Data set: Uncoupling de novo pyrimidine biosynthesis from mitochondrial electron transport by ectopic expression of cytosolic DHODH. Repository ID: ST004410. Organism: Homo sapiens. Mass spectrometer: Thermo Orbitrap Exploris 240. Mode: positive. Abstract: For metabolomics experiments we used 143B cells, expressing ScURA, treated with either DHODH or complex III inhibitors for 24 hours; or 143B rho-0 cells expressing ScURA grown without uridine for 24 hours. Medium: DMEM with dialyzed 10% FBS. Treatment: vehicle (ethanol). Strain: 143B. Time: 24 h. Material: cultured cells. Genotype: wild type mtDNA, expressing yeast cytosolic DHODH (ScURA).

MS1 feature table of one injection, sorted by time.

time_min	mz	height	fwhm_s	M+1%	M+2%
14.21	682.773	2.3e5	5	-	-
14.21	568.809	1.5e5	7	-	-
14.21	322.890	9.4e4	8	-	-
14.21	524.820	7.2e4	5	-	-
14.21	384.858	6.3e4	5	-	-
14.21	344.871	6.3e4	7	-	-
14.21	502.825	6.2e4	6	-	-
14.23	286.881	1.0e6	7	-	-
14.23	326.874	6.2e5	7	-	-
14.23	348.881	2.8e5	7	-	-
14.23	590.791	1.5e5	6	-	-
14.23	630.810	1.2e5	5	-	-
14.23	494.864	1.1e5	8	-	-
14.23	652.792	9.1e4	6	-	-
14.23	736.774	8.3e4	6	-	-
14.23	506.809	7.3e4	5	-	-
14.23	696.757	6.5e4	5	-	-
14.24	62.982	8.8e5	4	-	-
14.24	392.845	3.5e5	7	-	-
14.24	370.863	3.3e5	26	-	-
14.24	454.846	2.3e5	7	-	-
14.24	516.846	1.9e5	8	-	-
14.24	476.828	1.6e5	6	-	-
14.26	72.081	1.6e5	21	-	-
14.26	706.793	1.5e5	7	-	-
14.26	622.811	1.3e5	7	-	-
14.26	790.775	9.9e4	6	-	-
14.26	768.793	6.6e4	7	-	-
14.26	728.775	6.4e4	6	-	-
14.26	582.792	6.4e4	8	-	-
14.28	666.775	1.4e5	7	-	-
14.28	753.803	6.5e4	7	-	-
14.29	261.121	8.7e4	14	-	-
14.29	711.812	6.4e4	8	-	-
14.31	240.144	7.8e4	10	-	-
14.35	158.165	2.3e5	29	-	-
14.37	316.188	2.6e5	33	-	-
14.37	162.929	6.9e4	8	-	-
14.37	292.908	6.8e4	6	-	-
14.38	203.223	2.0e5	93	-	-
14.38	282.910	1.4e5	6	-	-
14.38	837.718	7.3e4	6	-	-
14.40	215.089	1.1e5	25	-	-
14.40	171.063	1.0e5	6	-	-
14.40	210.134	9.7e4	7	-	-
14.40	166.107	9.4e4	6	-	-
14.40	268.893	8.9e4	7	-	-
14.40	186.944	6.5e4	19	-	-
14.41	62.983	1.7e5	11	-	-
14.41	274.897	1.6e5	4	-	-
14.43	72.081	1.9e5	7	-	-
14.43	79.648	1.2e5	6	-	-
14.43	70.754	8.9e4	5	-	-
14.43	305.157	7.7e4	7	-	-
14.45	340.867	3.5e5	11	-	-
14.45	217.104	2.9e5	25	-	-
14.45	60.985	2.0e5	6	-	-
14.45	201.073	1.7e5	18	-	-
14.45	612.871	1.5e5	6	-	-
14.45	95.219	1.0e5	7	-	-
14.45	256.059	8.8e4	9	-	-
14.46	128.950	1.0e6	7	-	-
14.46	234.909	8.4e5	6	-	-
14.46	772.287	2.3e5	7	-	-
14.46	560.810	1.9e5	20	-	-
14.46	432.838	1.7e5	8	-	-
14.46	332.869	1.5e5	20	-	-
14.46	803.286	1.4e5	7	-	-
14.46	494.838	1.3e5	10	-	-
14.48	539.847	8.6e5	13	-	-
14.48	128.949	6.0e5	15	-	-
14.48	655.331	4.3e5	13	-	-
14.48	526.832	4.3e5	13	-	-
14.48	234.907	3.7e5	8	-	-
14.48	274.896	3.1e5	10	-	-
14.48	528.887	2.7e5	16	-	-
14.48	292.876	2.6e5	18	-	-
14.48	538.828	2.5e5	20	-	-
14.48	70.755	1.5e5	4	-	-
14.48	128.961	1.3e5	7	-	-
14.49	234.077	8.8e5	27	-	-
14.49	731.753	4.5e5	10	-	-
14.49	359.896	4.3e5	16	-	-
14.49	770.314	4.0e5	17	-	-
14.49	705.839	3.7e5	15	-	-
14.49	550.870	3.2e5	15	-	-
14.49	644.340	3.1e5	14	66	-
14.49	65.870	3.0e5	8	-	-
14.49	657.304	2.0e5	11	-	-
14.49	611.869	1.9e5	17	-	-
14.49	128.945	1.8e5	15	-	-
14.49	517.865	1.7e5	7	-	-
14.49	68.727	1.5e5	22	-	-
14.49	582.840	1.4e5	15	-	-
14.49	633.349	1.2e5	16	-	-
14.49	662.829	1.0e5	6	-	-
14.51	864.785	9.7e5	12	-	-
14.51	274.918	8.9e5	16	-	-
14.51	234.924	8.6e5	17	-	-
14.51	742.757	8.0e5	15	-	-
14.51	168.949	7.3e5	14	-	-
14.51	667.793	7.0e5	11	-	-
14.51	274.920	7.0e5	20	-	-
14.51	168.951	3.7e5	17	-	-
14.51	340.893	3.6e5	16	-	-
14.51	873.803	3.4e5	7	-	-
14.51	173.078	2.9e5	30	-	-
14.51	168.952	2.7e5	10	-	-
14.51	248.931	2.6e5	14	-	-
14.51	666.823	2.1e5	10	-	-
14.51	432.864	2.0e5	23	-	-
14.51	128.974	2.0e5	16	-	-
14.51	128.947	1.8e5	21	-	-
14.51	316.907	1.6e5	9	-	-
14.51	476.828	1.4e5	11	-	-
14.51	719.805	1.4e5	6	-	-
14.51	74.060	1.0e5	7	-	-
14.51	79.725	9.7e4	10	-	-
14.51	463.873	8.5e4	8	-	-
14.52	274.900	8.0e5	11	-	-
14.52	603.820	7.1e5	12	-	-
14.52	212.936	6.6e5	19	-	-
14.52	717.833	6.5e5	14	-	-
14.52	844.776	6.4e5	12	57	-
14.52	771.785	6.2e5	10	-	-
14.52	169.949	6.0e5	20	-	-
14.52	102.974	4.6e5	7	-	-
14.52	625.788	4.2e5	12	-	-
14.52	751.776	4.0e5	13	-	-
14.52	740.785	3.9e5	12	-	-
14.52	593.331	3.9e5	12	-	-
14.52	499.828	3.8e5	10	-	-
14.52	442.901	3.6e5	18	-	-
14.52	855.767	3.5e5	9	-	-
14.52	519.825	3.0e5	9	-	-
14.52	886.768	2.9e5	8	-	-
14.52	885.798	2.8e5	11	-	-
14.52	292.921	2.6e5	17	-	-
14.52	635.322	2.5e5	10	65	-
14.52	835.758	2.4e5	9	-	-
14.52	688.304	2.2e5	13	-	-
14.52	572.807	2.2e5	15	-	-
14.52	442.875	2.2e5	17	-	-
14.52	68.312	2.1e5	12	-	-
14.52	85.221	2.1e5	13	-	-
14.52	297.922	2.1e5	13	-	-
14.52	446.826	2.0e5	12	-	-
14.52	846.749	1.8e5	8	-	-
14.52	888.740	1.5e5	6	-	-
14.52	245.099	1.5e5	23	-	-
14.52	548.851	1.5e5	8	-	-
14.52	234.967	1.4e5	11	-	-
14.52	274.891	1.3e5	8	-	-
14.52	398.874	1.2e5	6	-	-
14.52	803.787	1.1e5	7	-	-
14.52	67.874	8.6e4	12	-	-
14.52	100.721	7.1e4	10	-	-
14.54	541.820	1.0e6	9	-	-
14.54	561.829	9.1e5	11	-	-
14.54	645.811	6.5e5	11	-	-
14.54	854.296	5.9e5	10	-	-
14.54	594.802	4.7e5	7	-	-
14.54	528.856	4.5e5	9	-	-
14.54	875.777	4.4e5	11	-	-
14.54	168.941	3.9e5	14	-	-
14.54	678.771	3.9e5	12	-	-
14.54	843.305	3.7e5	10	-	-
14.54	466.856	3.6e5	9	-	-
14.54	801.314	3.5e5	14	130	-
14.54	762.766	3.3e5	11	-	-
14.54	823.296	3.2e5	10	146	-
14.54	739.314	3.0e5	14	-	-
14.54	60.985	2.9e5	12	-	-
14.54	870.704	2.9e5	6	-	-
14.54	466.843	2.8e5	17	-	-
14.54	789.822	2.8e5	16	49	-
14.54	824.767	2.6e5	11	-	-
14.54	75.201	2.6e5	12	-	-
14.54	866.732	2.6e5	11	-	-
14.54	773.758	2.5e5	8	-	-
14.54	740.817	2.5e5	12	-	-
14.54	423.880	2.4e5	14	-	-
14.54	866.758	2.0e5	11	-	-
14.54	684.811	2.0e5	16	-	-
14.54	253.932	1.8e5	19	-	-
14.54	65.867	1.8e5	16	-	-
14.54	877.750	1.6e5	5	-	-
14.54	77.644	1.4e5	9	-	-
14.54	261.121	1.3e5	16	-	-
14.54	814.279	1.3e5	7	-	-
14.54	413.861	1.1e5	9	-	-
14.54	111.712	8.8e4	8	-	-
14.54	80.869	8.3e4	7	-	-
14.55	718.802	1.1e6	11	-	-
14.55	550.838	9.5e5	12	-	-
14.55	519.838	8.1e5	12	-	-
14.55	833.785	8.0e5	13	24	-
14.55	687.802	6.6e5	14	-	-
14.55	583.811	6.4e5	11	-	-
14.55	61.423	5.4e5	14	-	-
